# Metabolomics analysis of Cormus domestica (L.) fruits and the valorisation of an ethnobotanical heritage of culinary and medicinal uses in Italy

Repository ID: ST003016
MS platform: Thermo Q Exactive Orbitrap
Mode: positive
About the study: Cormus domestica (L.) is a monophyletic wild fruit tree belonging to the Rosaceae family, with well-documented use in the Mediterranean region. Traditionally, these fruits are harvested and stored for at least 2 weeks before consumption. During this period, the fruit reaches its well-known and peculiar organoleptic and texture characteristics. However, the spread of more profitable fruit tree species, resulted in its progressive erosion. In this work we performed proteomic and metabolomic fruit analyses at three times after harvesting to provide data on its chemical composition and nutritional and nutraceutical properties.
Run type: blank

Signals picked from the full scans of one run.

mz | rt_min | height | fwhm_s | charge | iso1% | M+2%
488.2697 | 5.69 | 4.7e5 | 2 | - | - | -
153.0544 | 5.70 | 6.1e5 | 11 | - | - | -
139.0387 | 5.70 | 5.1e5 | 2 | - | - | -
315.6870 | 5.71 | 5.2e5 | 2 | - | - | -
608.3846 | 5.71 | 5.0e5 | 3 | - | - | -
139.0387 | 5.72 | 5.9e5 | 2 | - | - | -
255.2507 | 5.72 | 5.8e5 | 15 | - | - | -
318.1646 | 5.72 | 3.8e5 | 2 | - | - | -
355.2838 | 5.72 | 3.8e5 | 70 | - | - | -
622.3641 | 5.72 | 3.2e5 | 2 | - | - | -
198.1850 | 5.72 | 3.0e5 | 20 | - | - | -
109.0283 | 5.72 | 2.8e5 | 17 | - | - | -
181.1585 | 5.72 | 2.8e5 | 30 | - | - | -
329.6662 | 5.72 | 9.0e5 | 3 | 2 | 27 | -
332.1439 | 5.72 | 7.4e5 | 2 | - | - | -
322.6767 | 5.72 | 5.8e5 | 2 | - | - | -
325.1541 | 5.72 | 4.8e5 | 2 | - | - | -
327.1885 | 5.72 | 4.7e5 | 2 | - | - | -
636.3433 | 5.72 | 3.9e5 | 2 | - | - | -
354.1258 | 5.72 | 3.2e5 | 2 | - | - | -
641.2992 | 5.72 | 2.8e5 | 2 | - | - | -
173.1170 | 5.73 | 9.8e5 | 37 | - | - | -
199.1438 | 5.74 | 5.0e5 | 5 | - | - | -
135.0230 | 5.74 | 3.3e5 | 323 | - | - | -
153.0544 | 5.75 | 6.2e5 | 72 | - | - | -
290.1960 | 5.75 | 3.2e5 | 5 | - | - | -
155.1540 | 5.75 | 3.1e5 | 24 | - | - | -
267.1200 | 5.75 | 1.3e6 | 4 | - | - | -
262.1647 | 5.76 | 6.5e5 | 5 | - | - | -
295.1514 | 5.76 | 3.9e5 | 7 | - | - | -
237.0519 | 5.76 | 3.0e5 | 5 | - | - | -
215.0700 | 5.77 | 4.5e5 | 6 | - | - | -
274.2010 | 5.77 | 3.7e5 | 10 | - | - | -
198.1486 | 5.77 | 2.9e5 | 8 | - | - | -
239.1250 | 5.78 | 1.8e6 | 6 | 1 | 12 | -
251.1250 | 5.78 | 9.8e5 | 9 | - | - | -
130.9650 | 5.78 | 6.1e5 | 5 | - | - | -
262.2011 | 5.78 | 5.5e5 | 5 | - | - | -
276.1804 | 5.78 | 3.1e5 | 7 | - | - | -
94.9550 | 5.79 | 3.1e5 | 288 | - | - | -
265.1044 | 5.79 | 2.9e5 | 12 | - | - | -
197.0780 | 5.80 | 8.9e5 | 13 | - | - | -
342.2636 | 5.80 | 1.2e6 | 5 | 1 | 20 | -
202.1799 | 5.80 | 4.5e5 | 9 | - | - | -
263.1252 | 5.80 | 3.1e5 | 13 | - | - | -
228.1592 | 5.80 | 2.8e5 | 9 | - | - | -
175.0962 | 5.81 | 4.6e5 | 19 | - | - | -
233.1144 | 5.81 | 3.1e5 | 7 | - | - | -
208.1904 | 5.83 | 1.5e6 | 9 | - | - | -
265.1408 | 5.83 | 3.0e5 | 5 | - | - | -
384.2739 | 5.83 | 2.8e5 | 2 | - | - | -
251.1850 | 5.83 | 1.2e6 | 9 | - | - | -
225.1483 | 5.83 | 3.1e5 | 74 | - | - | -
180.1591 | 5.84 | 6.9e5 | 9 | - | - | -
125.0959 | 5.84 | 1.4e6 | 25 | - | - | -
130.9649 | 5.85 | 6.1e5 | 3 | - | - | -
179.1067 | 5.85 | 5.6e5 | 13 | - | - | -
139.0387 | 5.85 | 5.3e5 | 5 | - | - | -
193.1225 | 5.85 | 3.2e5 | 17 | - | - | -
337.6999 | 5.86 | 6.1e5 | 2 | - | - | -
335.2223 | 5.86 | 3.5e5 | 2 | - | - | -
344.6896 | 5.87 | 4.9e5 | 2 | - | - | -
340.1777 | 5.87 | 3.4e5 | 2 | - | - | -
347.1673 | 5.87 | 3.3e5 | 2 | - | - | -
137.1323 | 5.87 | 9.0e5 | 10 | - | - | -
205.0829 | 5.87 | 4.7e5 | 9 | - | - | -
351.6793 | 5.87 | 4.6e5 | 2 | - | - | -
354.1569 | 5.87 | 4.2e5 | 2 | - | - | -
532.2958 | 5.88 | 3.3e5 | 2 | - | - | -
171.9789 | 5.88 | 1.2e6 | 292 | - | - | -
293.1356 | 5.89 | 3.4e5 | 11 | - | - | -
137.9798 | 5.90 | 5.4e5 | 336 | - | - | -
101.0960 | 5.90 | 7.4e5 | 78 | - | - | -
83.0853 | 5.90 | 7.3e5 | 84 | - | - | -
130.9649 | 5.90 | 6.7e5 | 5 | - | - | -
295.1514 | 5.91 | 6.5e5 | 4 | - | - | -
215.1575 | 5.91 | 3.5e5 | 2 | - | - | -
318.2274 | 5.91 | 3.4e5 | 4 | - | - | -
200.1642 | 5.91 | 3.2e5 | 49 | - | - | -
94.0650 | 5.91 | 3.1e5 | 545 | - | - | -
277.1408 | 5.91 | 1.1e6 | 3 | - | - | -
237.1483 | 5.91 | 6.7e5 | 3 | - | - | -
300.2166 | 5.91 | 5.9e5 | 3 | - | - | -
235.1537 | 5.91 | 4.6e5 | 6 | - | - | -
280.2116 | 5.91 | 4.5e5 | 5 | - | - | -
272.1853 | 5.91 | 3.2e5 | 3 | - | - | -
170.1254 | 5.92 | 6.7e5 | 12 | - | - | -
112.0755 | 5.92 | 3.1e5 | 57 | - | - | -
152.1149 | 5.92 | 5.1e5 | 11 | - | - | -
201.1123 | 5.92 | 3.2e5 | 19 | - | - | -
262.2010 | 5.92 | 2.9e5 | 5 | - | - | -
246.2061 | 5.93 | 1.5e6 | 9 | 1 | 16 | -
183.0778 | 5.94 | 1.5e6 | 5 | - | - | -
239.1040 | 5.94 | 3.5e5 | 13 | - | - | -
240.2318 | 5.94 | 3.4e5 | 59 | - | - | -
133.1010 | 5.94 | 1.1e6 | 15 | - | - | -
186.1486 | 5.94 | 5.0e5 | 33 | - | - | -
105.0697 | 5.95 | 4.1e5 | 28 | - | - | -
205.0598 | 5.95 | 6.3e5 | 6 | - | - | -
191.1038 | 5.96 | 1.1e6 | 15 | - | - | -
201.0883 | 5.97 | 7.4e5 | 6 | - | - | -
211.1330 | 5.97 | 5.2e5 | 15 | - | - | -
233.1144 | 5.97 | 3.0e5 | 5 | - | - | -
173.9847 | 5.98 | 2.2e6 | 30 | - | - | -
161.0958 | 5.98 | 1.6e6 | 7 | 1 | 14 | -
255.0836 | 5.99 | 3.6e5 | 3 | - | - | -
359.7130 | 5.99 | 4.3e5 | 3 | - | - | -
339.3449 | 6.00 | 3.9e5 | 34 | - | - | -
357.2352 | 6.00 | 3.2e5 | 2 | - | - | -
177.0545 | 6.00 | 3.0e5 | 12 | - | - | -
193.1308 | 6.01 | 4.7e5 | 7 | - | - | -
130.9649 | 6.01 | 5.7e5 | 5 | - | - | -
171.1489 | 6.02 | 2.0e6 | 8 | 1 | 11 | -
165.0907 | 6.04 | 4.1e5 | 40 | - | - | -
212.1642 | 6.04 | 2.9e5 | 4 | - | - | -
576.3221 | 6.04 | 2.9e5 | 2 | - | - | -
188.1643 | 6.05 | 3.0e5 | 57 | - | - | -
253.1406 | 6.06 | 9.0e5 | 11 | - | - | -
193.1197 | 6.07 | 2.9e5 | 11 | - | - | -
233.1144 | 6.08 | 2.9e5 | 5 | - | - | -
237.1094 | 6.08 | 1.4e6 | 8 | 1 | 15 | -
197.1141 | 6.10 | 8.5e5 | 5 | - | - | -
139.0387 | 6.10 | 4.6e5 | 7 | - | - | -
130.9649 | 6.12 | 6.8e5 | 4 | - | - | -
276.1804 | 6.12 | 4.8e5 | 6 | - | - | -
381.7260 | 6.12 | 3.4e5 | 1 | - | - | -
233.0782 | 6.12 | 3.3e5 | 5 | - | - | -
253.1043 | 6.13 | 9.0e5 | 6 | - | - | -
271.1148 | 6.13 | 3.5e5 | 9 | - | - | -
164.1432 | 6.15 | 3.5e5 | 6 | - | - | -
129.0908 | 6.16 | 1.2e6 | 8 | - | - | -
130.0554 | 6.16 | 3.7e5 | 427 | - | - | -
211.1317 | 6.16 | 2.7e5 | 4 | - | - | -
130.9649 | 6.17 | 6.2e5 | 3 | - | - | -
274.2010 | 6.18 | 4.3e5 | 6 | - | - | -
246.1697 | 6.18 | 4.0e5 | 7 | - | - | -
267.1200 | 6.19 | 2.0e6 | 4 | 1 | 12 | -
167.1065 | 6.20 | 2.2e6 | 5 | 1 | 12 | -
235.1301 | 6.20 | 2.1e6 | 4 | 1 | 14 | -
251.1251 | 6.20 | 1.9e6 | 6 | - | - | -
195.1378 | 6.20 | 1.4e6 | 4 | 1 | 13 | -
258.2062 | 6.20 | 1.4e6 | 4 | 1 | 16 | -
213.1484 | 6.20 | 1.0e6 | 4 | - | - | -
121.1010 | 6.20 | 9.1e5 | 5 | - | - | -
262.1647 | 6.20 | 3.7e5 | 5 | - | - | -
230.1748 | 6.20 | 1.0e6 | 4 | - | - | -
139.0387 | 6.20 | 4.4e5 | 3 | - | - | -
235.1537 | 6.21 | 1.6e6 | 3 | - | - | -
252.1802 | 6.21 | 1.4e6 | 3 | - | - | -
145.0857 | 6.21 | 1.2e6 | 3 | - | - | -
280.2116 | 6.22 | 1.6e6 | 3 | - | - | -
203.1275 | 6.22 | 9.9e5 | 5 | - | - | -
189.1119 | 6.22 | 6.3e5 | 5 | - | - | -
217.1432 | 6.22 | 1.8e6 | 4 | 1 | 12 | -
206.1384 | 6.22 | 7.8e5 | 4 | - | - | -
185.1176 | 6.22 | 3.2e5 | 5 | - | - | -
130.1225 | 6.23 | 4.4e5 | 13 | - | - | -
130.9649 | 6.23 | 5.6e5 | 3 | - | - | -
192.0991 | 6.23 | 4.8e5 | 5 | - | - | -
285.1670 | 6.23 | 4.2e5 | 4 | - | - | -
229.1406 | 6.24 | 1.4e6 | 5 | - | - | -
193.0839 | 6.24 | 2.9e5 | 35 | - | - | -
207.1589 | 6.24 | 6.9e5 | 4 | - | - | -
252.2166 | 6.25 | 4.1e5 | 4 | - | - | -
217.0469 | 6.25 | 3.9e5 | 6 | - | - | -
249.1094 | 6.26 | 4.7e5 | 6 | - | - | -
128.9795 | 6.28 | 1.2e6 | 279 | - | - | -
249.1458 | 6.28 | 4.0e5 | 4 | - | - | -
140.0680 | 6.29 | 2.1e6 | 183 | - | - | -
197.1142 | 6.29 | 7.8e5 | 7 | - | - | -
139.0387 | 6.29 | 5.1e5 | 4 | - | - | -
233.1144 | 6.29 | 4.1e5 | 3 | - | - | -
221.1145 | 6.29 | 3.2e5 | 10 | - | - | -
241.1043 | 6.30 | 1.6e6 | 3 | - | - | -
139.0383 | 6.31 | 4.4e5 | 2 | - | - | -
180.0733 | 6.31 | 2.9e5 | 57 | - | - | -
240.1955 | 6.32 | 1.0e6 | 5 | - | - | -
227.1265 | 6.32 | 9.3e5 | 5 | - | - | -
130.9649 | 6.32 | 6.1e5 | 2 | - | - | -
258.1698 | 6.32 | 5.1e5 | 3 | - | - | -
233.0937 | 6.32 | 4.8e5 | 4 | - | - | -
149.0959 | 6.32 | 4.0e5 | 12 | - | - | -
195.1019 | 6.32 | 3.9e5 | 1 | - | - | -
279.0902 | 6.32 | 3.0e5 | 4 | - | - | -
230.1385 | 6.32 | 2.1e6 | 3 | 1 | 13 | -
127.1116 | 6.33 | 8.0e5 | 14 | - | - | -
139.0387 | 6.33 | 5.2e5 | 5 | - | - | -
211.1329 | 6.37 | 6.4e5 | 5 | - | - | -
233.1145 | 6.37 | 4.6e5 | 4 | - | - | -
256.1904 | 6.38 | 2.8e5 | 3 | - | - | -
192.1745 | 6.39 | 6.2e5 | 3 | - | - | -
222.0556 | 6.39 | 4.8e5 | 4 | - | - | -
200.0737 | 6.39 | 4.7e5 | 4 | - | - | -
209.0781 | 6.40 | 1.8e6 | 5 | - | - | -
186.1486 | 6.41 | 6.6e5 | 5 | - | - | -
130.9649 | 6.41 | 5.6e5 | 3 | - | - | -
188.1643 | 6.42 | 2.9e5 | 75 | - | - | -
130.9649 | 6.43 | 6.0e5 | 1 | - | - | -
139.0386 | 6.43 | 4.5e5 | 2 | - | - | -
293.1357 | 6.45 | 8.4e5 | 5 | - | - | -
139.0386 | 6.45 | 4.2e5 | 2 | - | - | -
267.1565 | 6.45 | 3.4e5 | 19 | - | - | -
185.1176 | 6.45 | 3.0e5 | 8 | - | - | -
189.1119 | 6.46 | 8.7e5 | 4 | - | - | -
203.1275 | 6.47 | 1.2e6 | 5 | - | - | -
278.2112 | 6.47 | 5.9e5 | 3 | - | - | -
236.1255 | 6.47 | 3.0e5 | 3 | - | - | -
139.0385 | 6.48 | 3.4e5 | 1 | - | - | -
130.9650 | 6.49 | 5.5e5 | 4 | - | - | -
305.2642 | 6.49 | 2.9e5 | 2 | - | - | -
257.2108 | 6.49 | 2.8e5 | 25 | - | - | -
171.0621 | 6.52 | 2.9e5 | 132 | - | - | -
213.1092 | 6.55 | 6.6e5 | 5 | - | - | -
193.1195 | 6.55 | 3.1e5 | 15 | - | - | -
130.9650 | 6.55 | 6.0e5 | 8 | - | - | -
243.1563 | 6.55 | 3.9e5 | 5 | - | - | -
297.1960 | 6.56 | 1.0e6 | 4 | 1 | 23 | -
178.1588 | 6.56 | 3.3e5 | 4 | - | - | -
247.1689 | 6.57 | 3.2e5 | 3 | - | - | -
187.1263 | 6.57 | 4.4e5 | 9 | - | - | -
218.1748 | 6.57 | 3.9e5 | 5 | - | - | -
287.1615 | 6.57 | 3.1e5 | 3 | - | - | -
200.2007 | 6.58 | 7.6e5 | 5 | - | - | -
241.2034 | 6.59 | 1.0e6 | 3 | 2 | 28 | -
144.1381 | 6.60 | 1.0e6 | 7 | - | - | -
253.1407 | 6.60 | 7.7e5 | 6 | - | - | -
246.1697 | 6.62 | 3.7e5 | 5 | - | - | -
327.1775 | 6.63 | 1.3e6 | 4 | 1 | 18 | -
279.1201 | 6.63 | 5.6e5 | 4 | - | - | -
274.2010 | 6.63 | 3.9e5 | 6 | - | - | -
299.1463 | 6.64 | 4.6e5 | 4 | - | - | -
139.0387 | 6.64 | 4.3e5 | 4 | - | - | -
322.1858 | 6.65 | 4.5e5 | 3 | - | - | -
277.1281 | 6.65 | 7.2e5 | 3 | - | - | -
197.1143 | 6.66 | 1.7e6 | 4 | - | - | -
269.1356 | 6.66 | 4.9e5 | 8 | - | - | -
353.1450 | 6.66 | 1.9e6 | 3 | 1 | 25 | -
139.0385 | 6.66 | 4.8e5 | 3 | - | - | -
165.0911 | 6.66 | 4.4e5 | 61 | - | - | -
175.1326 | 6.66 | 3.9e5 | 4 | - | - | -
173.0933 | 6.66 | 2.8e5 | 2 | - | - | -
291.1564 | 6.67 | 3.7e5 | 5 | - | - | -
230.2112 | 6.67 | 2.8e5 | 3 | - | - | -
207.1350 | 6.68 | 1.4e6 | 3 | - | - | -
185.1534 | 6.68 | 1.0e6 | 4 | - | - | -
130.9649 | 6.68 | 5.8e5 | 2 | - | - | -
469.2764 | 6.68 | 4.3e5 | 3 | - | - | -
263.1252 | 6.69 | 3.3e5 | 5 | - | - | -
216.1955 | 6.71 | 4.6e5 | 4 | - | - | -
149.0959 | 6.71 | 2.8e5 | 23 | - | - | -
139.0387 | 6.71 | 4.2e5 | 3 | - | - | -
309.2268 | 6.72 | 6.3e5 | 7 | - | - | -
331.2087 | 6.73 | 1.9e6 | 6 | 1 | 14 | -
293.1357 | 6.75 | 7.4e5 | 6 | - | - | -
130.9649 | 6.75 | 5.6e5 | 3 | - | - | -
293.1720 | 6.75 | 4.3e5 | 14 | - | - | -
139.0388 | 6.75 | 4.1e5 | 8 | - | - | -
130.9650 | 6.78 | 5.4e5 | 7 | - | - | -
230.2112 | 6.78 | 3.7e5 | 4 | - | - | -
127.9639 | 6.78 | 2.9e5 | 190 | - | - | -
207.1352 | 6.78 | 2.1e6 | 4 | 1 | 11 | -
185.1534 | 6.78 | 1.3e6 | 4 | - | - | -
167.1428 | 6.78 | 1.1e6 | 4 | - | - | -
241.1405 | 6.78 | 5.2e5 | 5 | - | - | -
291.1565 | 6.80 | 3.6e5 | 4 | - | - | -
383.1098 | 6.80 | 8.3e5 | 3 | - | - | -
300.2168 | 6.80 | 3.5e5 | 3 | - | - | -
277.1408 | 6.81 | 1.1e6 | 5 | - | - | -
362.1806 | 6.81 | 8.0e5 | 2 | - | - | -
345.1541 | 6.81 | 7.0e5 | 3 | - | - | -
269.0993 | 6.81 | 4.5e5 | 3 | - | - | -
390.2119 | 6.81 | 3.1e5 | 2 | - | - | -
236.1674 | 6.81 | 1.1e6 | 46 | - | - | -
187.0967 | 6.81 | 3.2e5 | 34 | - | - | -
184.1330 | 6.82 | 9.0e5 | 5 | - | - | -
318.2275 | 6.82 | 3.3e5 | 4 | - | - | -
267.1953 | 6.82 | 4.3e5 | 4 | - | - | -
295.1514 | 6.83 | 1.0e6 | 4 | - | - | -
289.1772 | 6.83 | 4.0e5 | 4 | - | - | -
331.2168 | 6.83 | 9.9e5 | 3 | 1 | 21 | -
206.1149 | 6.83 | 7.6e5 | 4 | - | - | -
288.1051 | 6.85 | 3.3e5 | 3 | - | - | -
255.1199 | 6.86 | 2.9e5 | 11 | - | - | -
241.0290 | 6.87 | 1.9e6 | 3 | 1 | 12 | -
219.0472 | 6.87 | 1.2e6 | 4 | - | - | -
299.1099 | 6.87 | 4.1e5 | 6 | - | - | -
315.1776 | 6.87 | 9.4e5 | 5 | - | - | -
241.1042 | 6.87 | 4.7e5 | 4 | - | - | -
199.1328 | 6.88 | 3.4e5 | 39 | - | - | -
212.1068 | 6.88 | 3.1e5 | 3 | - | - | -
221.1143 | 6.89 | 9.6e5 | 4 | - | - | -
130.9649 | 6.89 | 5.4e5 | 3 | - | - | -
299.1462 | 6.90 | 4.4e5 | 4 | - | - | -
223.1690 | 6.90 | 7.5e5 | 4 | - | - | -
263.1615 | 6.91 | 7.2e5 | 4 | - | - | -
285.1669 | 6.93 | 3.0e5 | 10 | - | - | -
181.1222 | 6.95 | 9.3e5 | 5 | - | - | -
277.1408 | 6.95 | 1.4e6 | 4 | 1 | 15 | -
203.1036 | 6.95 | 4.1e5 | 3 | - | - | -
216.1591 | 6.96 | 4.9e5 | 3 | - | - | -
238.1410 | 6.96 | 3.2e5 | 3 | - | - | -
305.1719 | 6.98 | 3.3e5 | 2 | - | - | -
193.1193 | 7.00 | 7.1e5 | 4 | - | - | -
253.1406 | 7.00 | 1.1e6 | 5 | - | - | -
302.2323 | 7.00 | 4.0e5 | 3 | - | - | -
225.1093 | 7.01 | 1.1e6 | 4 | - | - | -
274.2009 | 7.01 | 5.4e5 | 4 | - | - | -
231.1588 | 7.01 | 4.0e5 | 4 | - | - | -
153.0542 | 7.01 | 4.7e5 | 8 | - | - | -
264.2319 | 7.01 | 3.1e5 | 2 | - | - | -
200.1643 | 7.01 | 2.8e5 | 56 | - | - | -
191.1037 | 7.02 | 6.5e5 | 4 | - | - | -
193.0841 | 7.03 | 2.8e5 | 39 | - | - | -
237.1456 | 7.03 | 8.2e5 | 6 | - | - | -
149.0181 | 7.03 | 2.8e5 | 9 | - | - | -
141.1272 | 7.03 | 2.8e5 | 36 | - | - | -
234.1695 | 7.04 | 1.6e6 | 3 | - | - | -
280.2115 | 7.04 | 1.5e6 | 3 | - | - | -
248.1852 | 7.04 | 7.6e5 | 4 | - | - | -
149.0806 | 7.04 | 5.0e5 | 3 | - | - | -
236.1852 | 7.04 | 1.8e6 | 3 | - | - | -
145.1221 | 7.04 | 1.3e6 | 3 | - | - | -
266.1960 | 7.04 | 1.3e6 | 3 | - | - | -
431.2611 | 7.04 | 1.1e6 | 3 | - | - | -
130.9650 | 7.04 | 7.0e5 | 26 | - | - | -
273.1180 | 7.04 | 6.6e5 | 3 | - | - | -
329.1566 | 7.04 | 5.5e5 | 4 | - | - | -
179.1068 | 7.04 | 3.4e5 | 21 | - | - | -
315.0588 | 7.04 | 3.2e5 | 3 | - | - | -
74.0599 | 7.05 | 1.3e6 | 244 | - | - | -
313.0619 | 7.05 | 7.3e5 | 3 | - | - | -
336.0862 | 7.05 | 4.1e5 | 2 | - | - | -
155.0468 | 7.05 | 4.4e5 | 6 | - | - | -
153.0543 | 7.05 | 4.3e5 | 3 | - | - | -
131.0102 | 7.05 | 2.9e5 | 7 | - | - | -
195.0873 | 7.06 | 8.6e5 | 554 | - | - | -
278.2461 | 7.06 | 3.4e5 | 14 | - | - | -
369.3512 | 7.06 | 3.3e5 | 44 | - | - | -
280.2633 | 7.06 | 1.8e6 | 63 | - | - | -
98.9840 | 7.06 | 1.4e6 | 8 | - | - | -
355.2837 | 7.06 | 3.5e5 | 14 | - | - | -
240.2318 | 7.06 | 3.4e5 | 50 | - | - | -
339.3448 | 7.06 | 3.3e5 | 42 | - | - | -
155.1540 | 7.06 | 2.9e5 | 14 | - | - | -
233.0910 | 7.07 | 1.5e6 | 6 | - | - | -
261.1306 | 7.07 | 3.1e5 | 40 | - | - | -
211.1090 | 7.08 | 1.2e6 | 6 | - | - | -
97.1010 | 7.08 | 4.7e5 | 27 | - | - | -
219.1350 | 7.08 | 3.7e5 | 3 | - | - | -
153.0544 | 7.08 | 4.8e5 | 11 | - | - | -
139.0388 | 7.08 | 4.4e5 | 11 | - | - | -
281.2665 | 7.08 | 4.1e5 | 33 | - | - | -
177.0882 | 7.09 | 1.3e6 | 3 | - | - | -
177.1270 | 7.10 | 2.8e5 | 23 | - | - | -
305.1720 | 7.10 | 3.7e5 | 4 | - | - | -
233.1144 | 7.11 | 4.6e5 | 4 | - | - | -
211.1300 | 7.12 | 6.5e5 | 8 | - | - | -
139.0387 | 7.16 | 3.1e5 | 4 | - | - | -
265.1772 | 7.16 | 4.5e5 | 5 | - | - | -
230.1748 | 7.16 | 3.1e5 | 4 | - | - | -
159.1166 | 7.17 | 3.4e5 | 8 | - | - | -
217.1195 | 7.17 | 6.1e5 | 3 | - | - | -
178.1588 | 7.18 | 3.3e5 | 3 | - | - | -
315.1776 | 7.19 | 4.2e5 | 5 | - | - | -
123.0802 | 7.20 | 1.7e6 | 5 | - | - | -
239.1640 | 7.21 | 1.5e6 | 4 | 1 | 17 | -
302.2324 | 7.21 | 5.2e5 | 4 | - | - | -
149.0181 | 7.21 | 2.8e5 | 3 | - | - | -
249.1094 | 7.22 | 2.8e5 | 3 | - | - | -
277.1408 | 7.22 | 1.3e6 | 4 | - | - | -
300.2167 | 7.22 | 4.3e5 | 3 | - | - | -
247.0913 | 7.23 | 4.9e5 | 3 | - | - | -
185.1173 | 7.23 | 7.1e5 | 3 | - | - | -
135.9816 | 7.24 | 1.2e6 | 361 | - | - | -
220.1541 | 7.24 | 6.2e5 | 3 | - | - | -
139.0386 | 7.24 | 3.5e5 | 3 | - | - | -
180.9791 | 7.24 | 3.2e5 | 289 | - | - | -
257.1508 | 7.25 | 3.7e5 | 3 | - | - | -
235.1689 | 7.26 | 8.4e5 | 4 | - | - | -
141.1272 | 7.26 | 3.8e5 | 8 | - | - | -
149.0182 | 7.27 | 2.9e5 | 5 | - | - | -
209.1506 | 7.27 | 1.2e6 | 3 | - | - | -
146.9801 | 7.27 | 2.8e5 | 119 | - | - | -
151.1479 | 7.28 | 5.6e5 | 4 | - | - | -
169.1584 | 7.28 | 5.2e5 | 4 | - | - | -
144.1381 | 7.30 | 1.5e6 | 5 | - | - | -
179.1037 | 7.30 | 3.1e5 | 4 | - | - | -
166.1197 | 7.31 | 3.3e5 | 3 | - | - | -
204.1591 | 7.31 | 3.4e5 | 3 | - | - | -
139.0387 | 7.31 | 2.8e5 | 4 | - | - | -
187.1326 | 7.32 | 2.3e6 | 5 | 1 | 12 | -
186.1486 | 7.32 | 3.9e5 | 7 | - | - | -
285.1673 | 7.32 | 3.3e5 | 13 | - | - | -
139.0385 | 7.33 | 3.3e5 | 2 | - | - | -
230.1748 | 7.34 | 3.9e5 | 3 | - | - | -
300.2167 | 7.34 | 2.7e5 | 2 | - | - | -
506.5290 | 7.34 | 3.7e5 | 66 | - | - | -
191.0226 | 7.34 | 3.6e5 | 521 | - | - | -
200.1642 | 7.34 | 3.5e5 | 7 | - | - | -
155.1540 | 7.34 | 3.1e5 | 18 | - | - | -
